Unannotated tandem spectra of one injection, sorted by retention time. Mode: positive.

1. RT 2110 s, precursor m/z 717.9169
607.9490 45
593.8970 35
580.8240 33
565.9500 25
544.8970 37
538.9141 27
523.8050 40
516.8600 41
512.8760 100
485.8600 54
470.9800 54
443.8830 32
428.8231 87
402.8210 25
401.6600 21
386.7990 63
358.7630 33
184.0870 71

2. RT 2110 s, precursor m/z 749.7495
739.1561 15
672.8650 12
665.0890 11
633.7471 70
626.6890 99
604.7811 17
603.4861 16
390.1630 18
361.2020 48
292.2440 17
282.2230 28
265.1830 54
264.3140 100
185.0040 15
184.0910 59
147.0980 13
88.1060 38
81.0661 11

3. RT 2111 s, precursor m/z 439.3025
421.4090 3
383.7690 3
383.1570 100
379.4691 3
379.0590 7
327.0781 94
84.9941 2
82.9260 3
81.0450 2
71.0310 4
56.9380 10

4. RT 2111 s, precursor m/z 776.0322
716.9691 68
606.9160 33
593.0480 24
592.6591 21
579.9850 34
553.8360 34
543.7921 20
515.8660 38
514.7850 26
511.9211 100
510.7670 25
484.8040 20
469.7901 61
442.8960 35
427.0170 28
264.2491 20
184.0580 21
126.9950 38

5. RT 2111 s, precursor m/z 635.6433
617.6520 10
605.6210 3
554.0760 2
511.8800 4
469.8351 4
427.8271 4
369.3040 2
284.2621 10
283.2690 15
282.2440 7
267.1790 17
266.1971 70
265.2220 100
264.2661 47
254.2960 4
253.2950 10
252.2480 5

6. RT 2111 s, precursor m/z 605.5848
571.2470 4
570.6240 78
346.3770 100
299.2680 95
265.1800 12
253.2510 7
252.1851 4
225.2040 4
135.0831 5
123.1220 4
121.0000 5
111.0750 4
109.0810 7
95.0910 8
85.1080 6
83.0700 7
81.0520 9
69.0250 4

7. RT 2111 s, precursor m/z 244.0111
226.0310 4
215.9950 6
198.1190 4
187.8660 3
160.0070 14
157.8831 5
131.9561 3
121.0840 3
113.9490 5
112.0751 5
85.0140 3
83.0380 100
81.0260 3
72.9801 24
69.0660 3
58.0400 3
57.0270 6
54.9701 75

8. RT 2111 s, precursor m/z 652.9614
587.0510 24
554.9970 100
552.9351 8
527.9310 44
512.9160 44
486.0070 9
485.5670 11
484.9780 8
470.8820 39
443.9170 16
428.7560 21
402.7531 8
386.8240 23
385.8750 8
358.6680 11
267.3000 8
266.2570 19
264.3050 20

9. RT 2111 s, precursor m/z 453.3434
435.7260 20
435.2491 100
417.3260 12
403.6730 9
369.3170 8
351.1260 8
336.2180 17
326.2780 23
276.7701 7
226.2081 21
219.1650 8
210.1190 34
209.1010 25
95.1340 15
85.0440 18
83.0460 7
71.0410 20
68.9990 9

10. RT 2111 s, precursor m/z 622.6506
605.2751 5
604.6970 55
587.6161 3
540.9011 8
514.1700 3
513.7750 6
498.9810 9
471.7040 4
456.8360 7
414.9741 3
401.7870 3
340.2920 35
300.3680 16
282.9530 4
282.3370 100
268.2250 5
264.1970 23
252.2430 3

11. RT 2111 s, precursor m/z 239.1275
221.0370 100
182.9661 11
165.0871 15
133.1240 19
121.0351 12
119.0650 19
109.1010 29
105.0510 42
97.0941 13
95.0010 13
91.0440 55
89.0361 35
83.0310 11
80.9800 17
73.0340 32
59.0511 14
56.9370 34
44.9031 51

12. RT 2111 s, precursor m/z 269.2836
227.2801 2
213.0400 4
195.1741 3
185.0480 2
153.0300 3
125.0440 4
123.1321 2
111.1250 4
109.0711 3
99.0910 100
97.0630 4
95.0290 4
85.0531 3
83.0110 9
81.0070 7
71.0330 6
57.0541 9
54.9320 31

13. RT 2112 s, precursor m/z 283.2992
142.0280 100
88.0751 38
55.0160 12

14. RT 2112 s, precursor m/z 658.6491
640.7291 6
617.0300 9
534.8951 9
507.8390 6
493.1070 5
450.6951 4
408.9310 4
369.2671 5
308.3760 8
292.3360 37
290.2810 23
282.2640 15
278.2860 6
265.2740 4
264.7310 6
264.2231 100
262.1761 31
133.0100 4

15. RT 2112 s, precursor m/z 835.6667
776.6760 22
652.6470 37
184.9821 15
184.0500 100
146.9730 5
125.0301 2
86.0570 9

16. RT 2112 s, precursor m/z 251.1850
235.2380 100
234.8330 20
234.2701 41
233.9530 30
224.1021 37
196.1070 68
192.0601 16
163.0020 23
153.9971 27
150.0620 36
149.1261 23
146.9070 17
100.9820 37
98.9540 34
96.1060 18
95.0451 25
59.9210 30
56.9871 60

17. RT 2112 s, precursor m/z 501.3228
451.3380 20
445.2740 10
441.3490 8
389.2330 13
381.7020 9
381.2380 7
380.0190 8
307.1940 9
284.7180 18
284.0620 13
265.1260 10
202.2080 23
161.1030 10
159.0411 42
123.1150 14
102.0850 13
75.0570 19
74.0331 100

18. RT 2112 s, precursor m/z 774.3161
717.5520 34
715.9241 40
652.6251 38
605.9431 28
593.6091 93
578.9010 45
571.6050 27
542.7560 39
514.8040 44
510.9011 91
483.8440 27
468.8050 49
441.7910 34
426.8320 62
316.3560 50
315.2910 54
184.0851 100
146.9810 43

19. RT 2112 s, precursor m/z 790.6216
731.4840 3
186.0350 13
185.0611 23
184.0920 100
124.9980 2
86.0691 5

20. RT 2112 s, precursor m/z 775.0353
715.0460 8
672.7261 12
605.0960 7
590.9510 6
577.8900 8
551.8970 3
541.8970 11
513.7200 8
510.0210 11
508.9500 3
482.7241 4
467.7831 9
440.7890 7
425.9400 8
383.7271 7
315.3760 100
225.0871 5
184.0890 19

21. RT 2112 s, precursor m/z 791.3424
780.6541 3
776.2670 4
751.3141 2
734.9630 2
734.4771 3
683.5430 2
670.8550 2
652.6071 5
652.0491 3
610.5690 4
594.8800 2
576.7080 2
523.4291 2
316.2720 4
315.2861 14
185.0650 8
184.0181 100
86.0910 8

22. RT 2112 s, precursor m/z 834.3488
775.4871 6
651.5950 11
354.9370 3
184.0600 100
146.9470 2

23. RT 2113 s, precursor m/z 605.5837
588.5090 19
571.6340 100
347.3741 50
346.6700 9
346.2920 35
314.3480 6
311.3581 5
300.2530 42
299.1981 44
265.2160 9
264.1810 5
255.1190 6
202.0880 6
109.1000 7
95.0540 8
85.0131 6
83.9900 5
80.9680 7

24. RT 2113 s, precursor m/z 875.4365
857.3251 11
807.5990 12
790.7350 13
692.6990 10
674.4420 10
632.6730 15
625.4590 12
596.0330 13
578.4340 11
527.4510 16
450.2670 9
315.2780 100
314.1591 49
306.2681 13
305.7940 45
226.0231 13
184.0840 92
86.0530 11

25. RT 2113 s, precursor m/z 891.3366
874.4750 20
806.6490 100
747.9310 16
747.4570 33
738.3600 9
676.3661 9
643.9380 15
631.4520 10
624.6990 10
623.5410 61
601.5750 15
566.9770 9
492.2560 8
417.1831 9
386.6800 9
314.1030 63
224.9940 10
220.8730 9

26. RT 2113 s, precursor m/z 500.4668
447.1900 2
444.3210 5
429.0930 2
405.2120 2
404.0860 2
387.9900 2
358.9481 3
233.0351 2
203.1000 15
185.0280 3
101.9970 2
74.0541 100
55.9510 5

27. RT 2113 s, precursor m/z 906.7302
888.8270 3
806.9180 3
721.2040 4
630.1460 3
629.7390 5
605.5360 6
579.2941 3
430.0120 3
341.3290 3
307.2721 5
305.9471 11
304.2050 5
237.9900 3
184.0990 100
174.9320 3
132.9150 3
104.0971 6
80.9081 3

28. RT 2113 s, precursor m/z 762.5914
762.5811 8
491.4101 2
465.3280 3
186.0910 11
185.0580 25
184.0401 100
86.0451 4

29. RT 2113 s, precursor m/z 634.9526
616.7220 7
552.9260 12
525.8290 7
511.0001 11
483.8230 6
468.8411 13
441.7800 5
426.7690 13
384.8190 11
356.7320 7
284.2550 6
283.3010 15
282.3051 11
266.2921 39
265.3260 100
264.2550 68
253.2240 11
252.2730 7

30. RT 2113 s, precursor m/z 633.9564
615.7001 7
603.6931 3
369.3670 3
283.2380 12
282.3290 15
265.2600 76
264.3070 100
252.3100 10

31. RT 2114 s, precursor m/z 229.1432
114.9741 7
113.9830 13
111.1400 3
109.1480 2
108.0750 6
105.0491 3
100.0500 100
96.9200 2
94.9970 5
83.0560 4
72.9350 3
68.9970 16
66.8960 2
57.0510 3

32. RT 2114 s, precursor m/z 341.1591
325.0630 20
285.2100 3
269.0660 4
225.1570 3
111.1231 3
103.0300 2
99.0161 100
95.0840 6
91.0311 43
83.0451 4
80.9891 8
74.9860 3
73.0171 53
71.0050 7
68.9430 3
67.0440 2
56.9650 12
54.9590 19

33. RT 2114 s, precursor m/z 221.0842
177.0920 6
167.0240 6
163.0700 3
149.0090 100
135.1110 3
121.0060 4
109.0900 4
107.0310 3
96.9690 2
95.1211 4
92.9621 9
92.0850 3
91.1060 20
89.1070 3
74.9671 5
72.9871 9
68.9761 2
56.9860 6

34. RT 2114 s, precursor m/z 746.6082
623.7430 6
623.4011 6
606.6180 3
524.4630 3
287.2100 5
286.2661 5
185.0551 14
184.0520 100
147.0160 4
86.0450 2

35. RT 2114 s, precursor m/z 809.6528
750.6670 11
626.5740 20
604.5251 3
185.0011 12
184.0141 100
146.9100 5

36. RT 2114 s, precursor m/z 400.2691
400.2680 57
295.0180 24
277.2031 69
267.2220 100
249.1451 89
239.0950 38
221.0910 22
198.9890 23
165.1660 23
149.1731 20
147.0491 20
128.8970 19
111.1290 28
102.0890 20
101.0350 33
87.9481 62
83.0750 18
56.9870 62

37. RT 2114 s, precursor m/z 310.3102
275.2050 12
265.1291 31
149.0660 29
135.0581 13
125.1490 16
123.0920 15
111.0760 19
101.1031 100
100.0910 12
96.9880 34
95.0181 12
83.0400 30
80.9810 16
71.0400 17
68.9790 38
59.9830 19
58.9711 79
56.9691 59

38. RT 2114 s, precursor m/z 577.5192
265.1520 71
247.2161 28
239.1781 39
153.1310 21
149.0051 24
135.0910 36
123.0731 47
121.1100 28
111.0990 24
109.1280 51
97.0471 58
95.0591 100
85.0470 30
83.0350 66
81.0571 72
71.0071 51
69.0051 39
66.9410 19

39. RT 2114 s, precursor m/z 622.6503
605.7660 100
605.4501 14
563.1431 5
542.0570 6
514.8730 14
470.9101 6
355.0800 6
341.3980 24
283.3190 62
282.3490 54
269.2721 11
268.1300 12
265.2841 24
264.2980 16
195.0330 5
109.1390 6
95.0460 8
80.9300 5

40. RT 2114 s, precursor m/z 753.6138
570.5800 7
186.1030 12
185.0740 29
184.0101 100
86.0380 3

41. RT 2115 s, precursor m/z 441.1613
399.0960 4
385.2431 5
381.3640 9
370.7370 4
352.1021 43
329.0950 3
315.1100 5
203.1401 3
181.0760 5
158.9660 14
123.0640 4
111.0221 3
101.9751 3
99.0201 100
97.1360 5
95.0671 6
85.0451 3
56.9620 4

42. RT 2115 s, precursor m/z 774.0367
575.8690 48
507.9610 66
465.9000 21
423.8370 68
370.0700 21
369.1081 28
299.9871 34
298.9620 49
295.0960 39
239.9660 48
239.0630 100
226.0450 42
225.0300 55
222.1431 42
221.0000 51
184.1070 79
167.0650 34
148.9930 59

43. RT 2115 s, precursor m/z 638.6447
620.6760 100
603.5621 50
602.6170 12
368.3750 5
354.4030 8
354.0780 6
341.4030 7
339.3200 75
302.3770 40
288.1981 7
284.3310 55
270.2390 10
266.2480 21
265.1590 12
123.0941 7
97.0130 5
95.0871 9
81.0431 8

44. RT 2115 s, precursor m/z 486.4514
433.2921 17
374.9800 29
359.2040 8
358.6690 35
286.8640 12
284.9970 9
284.2250 13
210.1091 13
181.1470 7
172.0951 13
120.9860 7
111.1470 7
103.0470 9
102.0180 26
95.0391 16
88.0240 12
81.0321 9
59.9530 100

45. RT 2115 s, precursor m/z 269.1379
227.9641 24
210.2351 17
200.1861 16
196.1051 16
168.1010 20
158.1670 21
140.0991 10
108.9591 20
99.9450 47
99.0960 100
97.9960 10
95.0470 19
83.0780 15
71.0520 35
69.0280 11
59.0361 11
56.9440 78
55.9380 13

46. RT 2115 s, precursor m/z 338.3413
284.1301 30
249.1480 55
227.1810 78
213.0961 90
210.2090 42
182.2160 54
151.1650 35
111.0830 33
110.0090 38
100.1150 66
97.1190 50
95.1020 39
88.0500 39
83.1040 63
71.0641 39
69.0120 36
56.9281 100
54.9500 35

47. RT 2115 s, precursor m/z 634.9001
616.6830 13
552.9730 20
525.9720 12
510.9051 19
483.8690 8
482.7760 4
468.9330 18
441.7201 11
440.7930 4
426.8460 24
384.7690 20
356.7040 9
284.3130 6
283.2450 19
282.2391 7
266.2161 45
265.2520 100
264.3050 67

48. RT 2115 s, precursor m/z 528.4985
511.8540 3
511.3540 18
346.4171 3
258.1060 4
184.0750 100
104.0981 78
103.0590 6
86.0461 6

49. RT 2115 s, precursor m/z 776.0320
718.9870 83
609.0160 38
594.8590 28
582.0120 42
545.9110 29
539.8380 20
517.8251 36
517.4641 20
514.0150 100
513.0391 37
486.7711 19
471.9131 52
470.8721 29
444.6771 19
428.9141 21
388.0600 20
387.7080 19
386.8000 22

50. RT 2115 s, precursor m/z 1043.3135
871.3470 9
698.9850 18
585.0981 18
584.7170 11
552.9390 100
552.0270 9
525.9280 31
520.8801 13
518.8230 10
510.9521 46
509.9331 13
484.0030 9
468.8410 41
426.9970 14
400.8420 26
384.7060 44
371.6700 12
355.9231 9

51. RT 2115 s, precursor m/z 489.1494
471.5401 17
433.2371 35
418.8650 56
411.0990 73
401.1750 45
377.2610 90
328.1380 17
228.0591 21
202.1950 19
197.2041 24
158.9470 14
135.0860 21
123.0090 66
120.0570 21
119.0550 50
105.1091 100
95.0390 22
91.0920 14

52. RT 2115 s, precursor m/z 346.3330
328.1850 19
246.1320 38
199.0910 18
144.9740 19
135.1031 21
121.0601 19
99.0371 100
97.1000 35
95.1160 32
87.0650 48
86.0370 22
83.0510 25
80.9920 61
72.9810 18
68.9940 27
66.9930 25
58.9801 17
56.9240 37

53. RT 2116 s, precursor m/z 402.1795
314.1180 28
300.0480 30
296.1421 45
295.0730 11
240.0790 29
239.0480 28
226.0531 52
225.0070 41
222.1040 36
221.0840 18
185.0091 13
171.1171 20
166.8320 13
149.0430 14
100.0610 26
99.0370 100
91.0270 11
73.0530 9

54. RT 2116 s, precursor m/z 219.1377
203.0771 4
174.0820 17
162.0251 4
156.0200 31
155.0450 9
129.9641 5
128.8860 4
127.0771 3
112.0350 21
111.1260 18
101.0130 13
100.1151 100
89.9861 4
84.0711 7
82.9940 5
59.0040 5
54.9381 15
44.9280 6

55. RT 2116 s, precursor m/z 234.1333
217.1021 100
199.1730 11
178.1590 5
173.9051 11
173.0200 100
155.0530 48
147.1170 7
129.0370 15
117.0760 6
111.0560 54
101.0370 15
98.9850 8
96.9620 4
93.0150 5
89.0530 18
83.0451 13
70.9930 12
56.9170 12

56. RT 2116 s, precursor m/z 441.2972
385.0511 4
381.2701 7
352.0040 37
315.2641 4
314.9130 6
265.1560 4
198.9131 5
181.0690 9
158.9910 11
153.0190 6
135.0021 4
123.0681 4
109.0590 5
98.9930 100
94.9940 4
83.0660 4
71.0580 4
56.9510 5

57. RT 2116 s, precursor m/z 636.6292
618.8880 12
601.5530 29
554.9330 13
512.8130 26
485.8100 12
485.0210 12
470.7190 12
469.6720 10
442.8060 12
428.9080 15
400.6960 24
386.7020 11
384.8160 11
339.2400 48
337.2271 33
282.3170 19
264.2061 100
252.2480 11

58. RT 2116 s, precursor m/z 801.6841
785.7280 3
679.6170 3
662.5080 2
644.5290 2
620.4440 7
605.3671 2
520.3230 3
377.2361 2
186.0450 8
185.0870 28
184.0370 100
146.8800 3
139.0541 2
124.8300 3
86.0910 4

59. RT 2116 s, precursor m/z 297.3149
283.0190 25
280.9631 13
279.0840 15
228.9680 21
227.0271 100
225.0051 35
121.0461 20
109.0340 17
97.0820 12
95.0840 18
92.9870 13
90.9881 21
85.1080 19
81.0730 35
72.9461 17
70.9891 15
57.0620 51
54.9990 66

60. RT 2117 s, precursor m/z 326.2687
309.1060 8
308.2391 10
284.1071 9
265.9270 7
242.0090 100
225.9161 6
183.0340 21
125.0201 5
123.1461 5
121.1640 43
117.0870 14
95.0450 6
89.0731 12
88.0140 38
85.0801 14
83.0301 9
71.0561 18
57.0321 29

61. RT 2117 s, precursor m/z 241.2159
223.2101 38
222.8740 26
199.0610 31
195.0250 23
185.0630 38
181.1420 24
135.1370 30
121.0010 26
111.0271 42
107.0860 27
105.0100 30
95.1320 44
85.0341 27
83.0000 39
81.1051 24
71.0090 24
56.9860 100
54.9390 78

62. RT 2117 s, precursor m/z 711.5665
599.3890 7
578.5651 39
577.5081 10
570.6370 100
524.4521 23
506.9980 11
466.3910 6
465.0430 5
438.3630 31
437.8830 8
437.4650 34
422.7780 5
412.3130 42
411.2831 18
135.1051 9
123.0380 8
95.0820 12
71.0100 11

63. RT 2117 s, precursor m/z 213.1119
213.1150 100
195.0310 15
185.0910 12
171.0430 11
157.0710 25
139.0851 12
135.0300 12
111.0960 19
107.0650 11
98.9610 22
97.0631 23
83.0480 19
81.1060 14
70.9871 13
69.0490 62
66.8960 11
56.9670 38
55.0310 23

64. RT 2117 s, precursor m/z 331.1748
285.2951 6
271.1770 9
270.8310 12
257.0240 6
229.1030 10
228.7770 12
177.0640 6
160.9650 6
149.8520 5
149.0780 11
123.1001 10
107.9570 16
99.0421 100
90.9590 11
83.0951 8
81.0721 11
71.0600 11
56.9470 14

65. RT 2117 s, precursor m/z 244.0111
229.1590 7
228.0990 7
217.9920 9
172.0120 6
162.0650 9
140.8940 7
128.9911 14
115.0240 100
113.9670 8
110.9320 8
104.8600 7
101.0591 7
98.9230 8
97.0460 15
95.0201 12
83.1180 12
72.9590 15
68.9770 62

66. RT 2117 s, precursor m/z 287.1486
269.0630 60
245.2640 16
241.1220 18
213.1101 23
163.0120 20
149.1940 21
124.9221 15
118.9610 21
111.0480 83
109.0151 18
99.0360 100
86.0370 16
84.9500 15
81.0620 18
69.0860 57
62.9411 23
56.9760 29
54.9270 16

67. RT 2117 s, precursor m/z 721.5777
661.3851 2
597.5551 60
575.4880 18
571.0010 2
507.4010 2
397.3430 28
259.1960 2
184.9760 15
184.0400 100
146.9131 38
71.0341 4

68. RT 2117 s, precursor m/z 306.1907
229.1521 4
216.1730 4
172.9710 5
145.1161 6
143.0751 8
121.0051 5
113.1360 15
112.0471 5
110.9200 4
109.0250 3
98.9810 100
97.0860 5
89.0340 6
88.0750 13
84.9600 5
80.9810 5
73.0140 10
56.9390 5

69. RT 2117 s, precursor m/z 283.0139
142.0871 100
88.0831 36
54.9351 11

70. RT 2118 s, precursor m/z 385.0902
356.7071 100
313.3281 3
299.0780 19
295.1270 8
284.3420 4
243.9760 3
239.0820 35
226.9610 12
225.0090 81
221.1151 29
202.1490 4
166.9570 15
149.0661 13
123.1040 3
102.1020 8
99.0380 19
91.0550 16
72.9851 7

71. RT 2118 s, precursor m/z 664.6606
646.7930 7
622.8570 22
608.4241 47
607.4890 6
552.4110 87
551.3840 20
540.8580 25
513.8430 16
498.8320 15
496.2860 100
495.3260 43
471.8950 10
456.8110 10
440.1560 15
439.2440 11
414.8220 15
278.3290 7
264.2960 15

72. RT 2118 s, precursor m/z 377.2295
360.1290 11
342.3930 10
336.2101 100
335.0821 13
333.2910 11
318.1880 12
306.6920 10
259.1460 10
222.9260 11
185.0180 27
179.0140 10
134.9740 30
120.9930 15
105.0171 25
89.1010 15
88.1190 21
81.0170 9
56.9570 16

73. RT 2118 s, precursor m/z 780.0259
723.6070 9
721.6080 28
720.1440 17
598.0970 8
597.4670 63
584.1650 9
582.9450 19
575.3580 13
546.9060 12
545.9590 9
545.1390 7
541.1000 11
518.6970 13
515.1760 13
514.7380 21
472.8351 9
184.0400 100
147.0460 44

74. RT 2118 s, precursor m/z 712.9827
712.9840 38
694.7800 52
602.9340 71
588.9011 47
576.0430 31
539.9250 30
511.9940 21
507.9440 100
480.9300 33
465.8860 70
464.9990 26
438.9961 24
437.3181 31
423.6820 55
412.4571 29
381.7250 80
328.2690 28
280.3331 20

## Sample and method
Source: Homo sapiens
Acquired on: Orbitrap Eclipse
Preparation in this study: NIST SRM 1950 plasma lipid extract, capillary nanoLC, nanoelectrospray, Orbitrap Eclipse; data-dependent MS/MS acquired in Orbitrap or linear ion trap.
Sample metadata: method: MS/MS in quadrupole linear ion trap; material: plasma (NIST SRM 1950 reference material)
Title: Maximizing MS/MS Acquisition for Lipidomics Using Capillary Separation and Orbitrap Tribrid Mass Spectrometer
